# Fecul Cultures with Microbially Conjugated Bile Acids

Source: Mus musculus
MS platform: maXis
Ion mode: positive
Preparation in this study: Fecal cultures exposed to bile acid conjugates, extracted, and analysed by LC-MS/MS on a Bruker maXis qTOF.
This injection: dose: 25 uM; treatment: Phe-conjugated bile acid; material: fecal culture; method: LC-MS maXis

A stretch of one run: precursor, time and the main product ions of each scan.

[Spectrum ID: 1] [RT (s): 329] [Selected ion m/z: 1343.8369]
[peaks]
x=431.2713 y=403; x=529.2545 y=530; x=839.5641 y=9999; x=840.5634 y=5771; x=841.5679 y=1252
$$$$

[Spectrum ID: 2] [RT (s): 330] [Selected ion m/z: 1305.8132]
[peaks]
x=431.2769 y=1105; x=489.2309 y=6367; x=490.2336 y=1512; x=491.2312 y=2583; x=492.2370 y=520; x=839.5613 y=4428; x=840.5632 y=4721; x=841.5752 y=1470; x=842.5833 y=569; x=861.5408 y=870;
x=862.5551 y=412; x=897.5227 y=9999; x=898.5226 y=6161; x=899.5227 y=4087; x=900.5220 y=1240
$$$$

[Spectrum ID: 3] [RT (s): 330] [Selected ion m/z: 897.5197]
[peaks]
x=431.2691 y=2556; x=432.2815 y=2069; x=489.2352 y=9999; x=490.2383 y=2026; x=491.2369 y=2976; x=492.2323 y=474; x=839.5758 y=465; x=861.5390 y=1009; x=897.5291 y=753
$$$$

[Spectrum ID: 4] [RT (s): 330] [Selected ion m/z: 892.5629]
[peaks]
x=113.0569 y=493; x=181.0831 y=439; x=197.0810 y=445; x=373.2803 y=463; x=391.2850 y=422; x=431.2747 y=9999; x=432.2789 y=3266; x=433.2737 y=748; x=435.2834 y=457; x=449.2880 y=1341;
x=484.3474 y=481; x=489.2300 y=2084; x=839.5600 y=2944; x=840.5757 y=1449; x=841.5645 y=1478
$$$$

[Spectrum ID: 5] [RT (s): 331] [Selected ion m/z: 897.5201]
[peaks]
x=251.1153 y=455; x=302.1331 y=412; x=309.1291 y=430; x=357.1818 y=430; x=431.2737 y=2695; x=432.2847 y=936; x=433.1907 y=505; x=449.2821 y=486; x=454.2562 y=486; x=478.2580 y=406;
x=487.2061 y=455; x=489.2358 y=9999; x=490.2345 y=2531; x=491.2288 y=2688; x=492.2304 y=1067; x=493.2512 y=462; x=861.5436 y=954
$$$$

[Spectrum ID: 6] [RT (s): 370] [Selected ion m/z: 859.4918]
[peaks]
x=337.2464 y=401; x=369.2762 y=4514; x=370.2744 y=471; x=387.2856 y=9999; x=388.2940 y=1886; x=405.2948 y=2407; x=406.2994 y=401; x=423.3081 y=602; x=437.1918 y=7865; x=438.1971 y=2142;
x=440.3357 y=2885; x=441.3364 y=717; x=845.6074 y=679
$$$$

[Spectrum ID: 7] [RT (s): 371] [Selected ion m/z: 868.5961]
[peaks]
x=437.1805 y=406; x=445.2922 y=9999; x=446.2924 y=1694; x=447.3024 y=728; x=463.3059 y=1209; x=464.3162 y=406
$$$$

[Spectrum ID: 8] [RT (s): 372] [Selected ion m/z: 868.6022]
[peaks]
x=120.0759 y=765; x=125.0599 y=673; x=136.0746 y=876; x=154.0497 y=627; x=181.0439 y=526; x=181.0832 y=682; x=223.0968 y=830; x=228.0764 y=646; x=253.1052 y=554; x=311.2489 y=526;
x=339.1376 y=590; x=369.2228 y=600; x=387.2913 y=867; x=407.3116 y=563; x=445.0515 y=544; x=445.2188 y=590; x=445.2894 y=9999; x=446.2964 y=3403; x=447.2963 y=1061; x=448.2865 y=738;
x=473.2462 y=572; x=476.2429 y=858; x=511.2991 y=544; x=722.9780 y=590
$$$$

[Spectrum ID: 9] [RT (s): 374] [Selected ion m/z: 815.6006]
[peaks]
x=337.2453 y=657; x=357.2747 y=964; x=358.2808 y=487; x=369.2754 y=9999; x=370.2763 y=2588; x=387.2848 y=7406; x=388.2891 y=1371
$$$$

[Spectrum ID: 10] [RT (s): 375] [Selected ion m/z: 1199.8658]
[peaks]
x=415.2789 y=9999; x=416.2825 y=2524; x=417.2862 y=427; x=433.2897 y=1483; x=434.2925 y=440; x=807.5721 y=8749; x=808.5756 y=4763; x=809.5756 y=1126
$$$$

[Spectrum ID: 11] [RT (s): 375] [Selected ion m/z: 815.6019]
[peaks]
x=161.1318 y=409; x=275.1933 y=567; x=337.2523 y=914; x=340.2671 y=409; x=357.2760 y=2436; x=358.2780 y=421; x=369.2753 y=9999; x=370.2804 y=2298; x=387.2849 y=4831; x=388.2917 y=1437;
x=389.2929 y=530; x=424.3495 y=461; x=425.2083 y=809; x=429.2175 y=542
$$$$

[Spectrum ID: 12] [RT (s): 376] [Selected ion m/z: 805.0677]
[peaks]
x=357.2768 y=810; x=410.3259 y=624; x=415.2798 y=9999; x=416.2832 y=1512; x=433.2910 y=1528
$$$$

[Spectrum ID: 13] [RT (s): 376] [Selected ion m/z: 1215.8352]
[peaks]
x=431.2532 y=2717; x=432.2568 y=895; x=823.5390 y=9999; x=824.5417 y=5502; x=825.5397 y=1763
$$$$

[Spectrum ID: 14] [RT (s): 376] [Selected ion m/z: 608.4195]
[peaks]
x=147.1153 y=468; x=357.2769 y=9999; x=358.2821 y=2605; x=449.2531 y=654; x=467.2647 y=514
$$$$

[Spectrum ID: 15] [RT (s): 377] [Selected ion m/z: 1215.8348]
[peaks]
x=431.2550 y=3174; x=432.2508 y=585; x=433.2466 y=590; x=823.5406 y=9999; x=824.5356 y=4870; x=825.5444 y=1512
$$$$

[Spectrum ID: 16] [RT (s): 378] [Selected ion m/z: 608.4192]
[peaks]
x=107.0830 y=485; x=120.0516 y=436; x=121.1007 y=474; x=141.0913 y=754; x=149.1313 y=646; x=155.1032 y=479; x=201.1639 y=598; x=214.0524 y=431; x=214.0767 y=436; x=221.1528 y=426;
x=275.2021 y=825; x=321.2488 y=727; x=339.2630 y=770; x=357.2766 y=9999; x=358.2805 y=3237; x=365.1393 y=652; x=449.2534 y=1509; x=467.2684 y=1234; x=599.9270 y=436; x=608.4108 y=485
$$$$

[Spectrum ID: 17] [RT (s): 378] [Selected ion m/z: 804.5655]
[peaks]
x=357.2770 y=871; x=410.3257 y=602; x=413.2631 y=613; x=415.2791 y=9999; x=416.2836 y=1466; x=433.2901 y=1687
$$$$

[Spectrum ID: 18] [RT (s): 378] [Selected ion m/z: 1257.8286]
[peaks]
x=473.2385 y=9999; x=474.2412 y=2326; x=475.2369 y=3318; x=476.2397 y=584; x=829.5543 y=500; x=865.5297 y=1759; x=866.5367 y=1030; x=867.5274 y=951
$$$$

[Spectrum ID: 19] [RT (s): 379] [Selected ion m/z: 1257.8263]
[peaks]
x=473.2378 y=9999; x=474.2403 y=2871; x=475.2337 y=2964; x=476.2411 y=753; x=865.5318 y=1783; x=866.5353 y=967; x=867.5296 y=1020
$$$$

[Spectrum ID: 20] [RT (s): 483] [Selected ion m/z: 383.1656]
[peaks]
x=95.0866 y=550; x=103.0546 y=678; x=107.0066 y=519; x=109.0746 y=543; x=109.1015 y=1564; x=121.0592 y=495; x=123.0752 y=559; x=129.0710 y=455; x=135.0762 y=543; x=151.0731 y=583;
x=176.0207 y=487; x=179.0685 y=766; x=179.0983 y=1061; x=180.0713 y=798; x=184.0735 y=503; x=219.0923 y=479; x=251.0435 y=463; x=255.1228 y=615; x=324.3254 y=9999; x=325.3316 y=1421
$$$$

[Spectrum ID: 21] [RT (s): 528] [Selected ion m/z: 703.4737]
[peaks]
x=184.0714 y=9999; x=335.2149 y=2416; x=336.2203 y=560; x=391.2497 y=934; x=703.4716 y=8832
$$$$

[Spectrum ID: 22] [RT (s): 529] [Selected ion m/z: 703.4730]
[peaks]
x=181.0787 y=261; x=184.0714 y=5278; x=185.0718 y=232; x=335.2176 y=2204; x=336.2203 y=357; x=391.2423 y=1228; x=392.2477 y=322; x=563.4937 y=357; x=566.5443 y=357; x=703.4702 y=9999
$$$$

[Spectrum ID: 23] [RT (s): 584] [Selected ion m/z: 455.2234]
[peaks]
x=111.0810 y=493; x=121.0294 y=486; x=123.0398 y=454; x=125.0607 y=467; x=137.0950 y=416; x=138.0598 y=454; x=145.1018 y=467; x=149.1306 y=557; x=171.0052 y=1517; x=181.0835 y=499;
x=189.0174 y=2010; x=191.1729 y=506; x=193.0451 y=576; x=195.0906 y=499; x=251.0938 y=576; x=265.1415 y=403; x=268.0900 y=442; x=301.1438 y=5454; x=305.1949 y=627; x=325.1649 y=480;
x=413.2666 y=9999; x=414.2726 y=3579; x=415.2682 y=544
$$$$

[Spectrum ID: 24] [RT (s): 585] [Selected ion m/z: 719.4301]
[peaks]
x=104.1066 y=531; x=121.0991 y=440; x=122.0327 y=848; x=137.0556 y=2883; x=137.0864 y=473; x=138.0606 y=492; x=163.1195 y=434; x=179.1002 y=596; x=180.1099 y=926; x=181.0802 y=738;
x=183.0608 y=622; x=184.0718 y=9232; x=185.0720 y=1042; x=195.0967 y=687; x=197.0791 y=2169; x=207.1365 y=680; x=209.0754 y=492; x=239.1207 y=667; x=251.1239 y=557; x=254.0861 y=447;
x=255.1151 y=1936; x=325.1219 y=751; x=325.1546 y=518; x=327.1359 y=1385; x=327.1783 y=1730; x=328.1425 y=486; x=329.1519 y=9999; x=329.1875 y=1263; x=330.1527 y=2008; x=345.1692 y=453;
x=413.2617 y=978; x=425.2155 y=453; x=575.4890 y=460; x=577.5087 y=492; x=619.5343 y=473; x=621.4260 y=453
$$$$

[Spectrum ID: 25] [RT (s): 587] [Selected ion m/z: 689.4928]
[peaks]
x=97.0669 y=726; x=99.0788 y=571; x=101.0630 y=613; x=137.0572 y=1016; x=157.0167 y=762; x=164.0764 y=571; x=171.1002 y=578; x=177.1163 y=522; x=181.0801 y=1051; x=193.0790 y=613;
x=197.0767 y=1848; x=198.0795 y=641; x=207.1422 y=606; x=209.0746 y=875; x=219.1353 y=494; x=225.1185 y=734; x=251.1200 y=677; x=253.1418 y=754; x=264.2723 y=557; x=292.0101 y=515;
x=297.1268 y=2038; x=297.1633 y=1297; x=298.1333 y=585; x=299.0814 y=663; x=299.1391 y=867; x=308.1475 y=635; x=308.3066 y=508; x=311.1429 y=536; x=327.1728 y=656; x=335.2169 y=1861;
x=336.2223 y=783; x=376.0741 y=508; x=391.2486 y=783; x=399.2038 y=712; x=413.2704 y=592; x=689.4993 y=9999
$$$$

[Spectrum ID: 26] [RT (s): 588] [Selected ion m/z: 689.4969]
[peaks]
x=109.1027 y=475; x=124.0506 y=512; x=137.0557 y=489; x=150.0625 y=365; x=163.0728 y=337; x=183.0663 y=369; x=184.0724 y=665; x=191.1022 y=378; x=195.0985 y=341; x=197.0762 y=743;
x=209.0757 y=789; x=211.1110 y=402; x=250.1167 y=374; x=253.1353 y=402; x=255.1201 y=563; x=265.1307 y=475; x=295.0914 y=517; x=295.1507 y=448; x=296.1533 y=346; x=297.1212 y=706;
x=297.1676 y=461; x=298.9494 y=383; x=325.1632 y=489; x=326.1194 y=480; x=329.1475 y=558; x=335.2144 y=1490; x=336.2223 y=978; x=341.1687 y=438; x=345.1856 y=402; x=363.1868 y=341;
x=370.1672 y=360; x=391.2520 y=1822; x=391.2941 y=337; x=459.3820 y=337; x=599.3931 y=337; x=689.4958 y=9999
$$$$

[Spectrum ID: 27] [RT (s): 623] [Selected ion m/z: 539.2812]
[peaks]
x=95.0831 y=1045; x=121.0972 y=1055; x=122.0926 y=912; x=122.1063 y=893; x=123.0429 y=1188; x=123.0782 y=1055; x=124.0874 y=751; x=133.0991 y=798; x=145.1004 y=1055; x=159.0792 y=713;
x=159.1187 y=703; x=163.0715 y=950; x=165.0847 y=1283; x=169.1540 y=779; x=179.0958 y=817; x=181.0851 y=2196; x=183.0677 y=703; x=195.0990 y=1027; x=203.1645 y=779; x=219.1011 y=1160;
x=237.1113 y=2129; x=238.1354 y=703; x=267.1227 y=2158; x=267.1506 y=875; x=269.1339 y=846; x=279.1199 y=1825; x=279.1556 y=732; x=281.2893 y=2671; x=282.2776 y=9999; x=283.2776 y=2196;
x=295.1053 y=865; x=295.1551 y=1701; x=297.1686 y=865; x=299.3091 y=1226; x=309.1651 y=1036; x=407.2128 y=817
$$$$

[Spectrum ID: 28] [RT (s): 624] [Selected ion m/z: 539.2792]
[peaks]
x=104.0693 y=524; x=111.0035 y=470; x=119.0869 y=1274; x=123.0401 y=2202; x=125.0336 y=494; x=134.1030 y=565; x=135.0781 y=726; x=137.0945 y=458; x=138.0670 y=547; x=150.0657 y=452;
x=157.0939 y=904; x=169.0973 y=554; x=176.1107 y=518; x=177.0895 y=785; x=179.0616 y=482; x=179.1015 y=500; x=181.0846 y=815; x=183.0570 y=744; x=193.0828 y=1023; x=195.0957 y=911;
x=197.0827 y=702; x=197.1346 y=482; x=207.0894 y=452; x=235.0823 y=577; x=237.1094 y=619; x=251.1254 y=607; x=267.1133 y=547; x=281.1016 y=524; x=281.2927 y=1268; x=282.2784 y=9999;
x=283.2796 y=1780; x=291.1153 y=744; x=294.1254 y=452; x=295.1497 y=696; x=299.3034 y=1881; x=305.1329 y=554
$$$$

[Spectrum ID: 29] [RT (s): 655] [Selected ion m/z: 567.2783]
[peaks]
x=95.0851 y=1184; x=109.1000 y=837; x=122.1056 y=663; x=123.0370 y=1878; x=137.0526 y=655; x=137.1314 y=592; x=165.0912 y=647; x=179.0986 y=632; x=181.0833 y=765; x=183.0910 y=615;
x=194.0823 y=797; x=195.0975 y=1026; x=195.1773 y=671; x=197.0721 y=1018; x=209.0822 y=892; x=209.1160 y=797; x=221.1077 y=632; x=223.0921 y=931; x=237.1076 y=939; x=251.1276 y=781;
x=252.2595 y=1050; x=253.1170 y=592; x=263.1603 y=608; x=264.2640 y=9999; x=265.0986 y=742; x=265.2603 y=853; x=281.2776 y=789; x=282.2733 y=3117; x=283.1216 y=710; x=283.2758 y=600;
x=295.1160 y=947; x=295.1446 y=797; x=299.2960 y=687; x=309.1592 y=789; x=310.3069 y=3103; x=517.4230 y=615
$$$$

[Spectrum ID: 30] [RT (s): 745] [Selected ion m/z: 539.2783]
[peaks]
x=97.0638 y=831; x=121.0560 y=1323; x=123.0410 y=1111; x=137.0564 y=1710; x=165.0518 y=840; x=179.0686 y=1382; x=179.1038 y=696; x=181.0804 y=1478; x=193.0844 y=1720; x=195.0995 y=908;
x=205.0045 y=676; x=207.0914 y=908; x=209.0799 y=2097; x=217.0971 y=734; x=235.1324 y=1227; x=237.1054 y=1034; x=245.0715 y=812; x=251.1204 y=898; x=252.1254 y=724; x=253.1424 y=773;
x=264.2675 y=9999; x=265.2715 y=2425; x=274.8096 y=686; x=279.1154 y=976; x=282.2819 y=1903; x=283.0177 y=724; x=283.2958 y=1150; x=293.1284 y=928; x=293.1684 y=1063; x=295.2316 y=705;
x=325.1201 y=648; x=332.2381 y=705; x=335.1918 y=976; x=337.1183 y=734; x=394.2247 y=705; x=476.1623 y=676
$$$$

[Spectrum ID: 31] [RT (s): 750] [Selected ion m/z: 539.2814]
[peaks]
x=123.0419 y=940; x=137.0539 y=741; x=179.1031 y=468; x=181.0812 y=969; x=191.0251 y=480; x=193.0799 y=622; x=195.0981 y=500; x=209.0786 y=411; x=235.1257 y=818; x=237.1105 y=590;
x=237.1416 y=431; x=239.0769 y=411; x=243.0587 y=415; x=249.1472 y=472; x=252.2652 y=1367; x=253.1421 y=484; x=253.2728 y=684; x=264.2672 y=9999; x=265.1042 y=643; x=265.2740 y=1437;
x=267.1170 y=452; x=282.2758 y=1824; x=293.1295 y=639; x=295.1522 y=810; x=335.1867 y=415; x=351.1732 y=439; x=520.5111 y=635; x=539.2765 y=610
$$$$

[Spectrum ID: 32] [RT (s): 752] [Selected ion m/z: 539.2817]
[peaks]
x=82.0624 y=676; x=121.0664 y=466; x=122.1051 y=555; x=123.0394 y=1002; x=137.0559 y=2661; x=165.0515 y=823; x=179.0694 y=1117; x=179.1030 y=568; x=181.0803 y=2329; x=182.0856 y=498;
x=183.0692 y=1008; x=191.0656 y=606; x=193.0858 y=1059; x=193.1897 y=472; x=197.0770 y=594; x=207.0995 y=676; x=209.1138 y=466; x=221.1181 y=587; x=223.0912 y=932; x=237.1082 y=2259;
x=251.1659 y=581; x=252.1305 y=549; x=252.2677 y=1232; x=264.2707 y=9999; x=265.2728 y=2048; x=272.1100 y=491; x=279.1197 y=517; x=281.1014 y=466; x=282.2799 y=2883; x=283.1193 y=619;
x=283.2881 y=581; x=293.1770 y=491; x=296.1572 y=568; x=306.1414 y=447; x=335.1078 y=478; x=349.2055 y=542
$$$$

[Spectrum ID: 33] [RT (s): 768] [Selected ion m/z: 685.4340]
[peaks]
x=123.0371 y=1018; x=137.0568 y=661; x=151.0726 y=580; x=159.0346 y=512; x=163.1100 y=661; x=177.0831 y=641; x=179.0654 y=560; x=181.0885 y=897; x=183.0589 y=998; x=187.0062 y=533;
x=195.0979 y=1241; x=197.0838 y=742; x=206.1288 y=593; x=209.0805 y=1072; x=211.0909 y=586; x=221.1127 y=1018; x=223.0965 y=910; x=233.1486 y=573; x=235.1247 y=627; x=238.1150 y=641;
x=253.1057 y=856; x=255.1153 y=1477; x=269.0829 y=492; x=279.1211 y=641; x=282.1345 y=620; x=291.1579 y=533; x=309.1651 y=546; x=325.1254 y=566; x=325.1668 y=607; x=329.2067 y=539;
x=337.1610 y=586; x=343.1694 y=668; x=367.1703 y=506; x=425.2024 y=573; x=683.3611 y=533; x=685.4374 y=9999
$$$$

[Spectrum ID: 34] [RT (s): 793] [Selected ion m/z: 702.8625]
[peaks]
x=158.9630 y=2497; x=184.0715 y=912; x=195.1072 y=494; x=226.9506 y=9999; x=362.9225 y=2986; x=430.9165 y=1167
$$$$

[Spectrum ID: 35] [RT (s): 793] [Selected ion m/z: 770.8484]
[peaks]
x=158.9628 y=773; x=184.0707 y=710; x=226.9495 y=9999; x=227.9530 y=496; x=294.9317 y=585; x=362.9233 y=5078; x=430.9128 y=1786
$$$$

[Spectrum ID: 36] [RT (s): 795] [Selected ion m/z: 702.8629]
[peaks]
x=158.9617 y=2331; x=184.0719 y=1691; x=211.0714 y=440; x=216.9209 y=710; x=226.9504 y=9999; x=237.1223 y=517; x=252.1172 y=687; x=301.0913 y=494; x=304.0014 y=471; x=343.1124 y=456;
x=362.9242 y=1915; x=430.9198 y=803; x=441.2813 y=494; x=563.5051 y=679; x=564.4954 y=795; x=566.9863 y=448; x=605.5382 y=510
$$$$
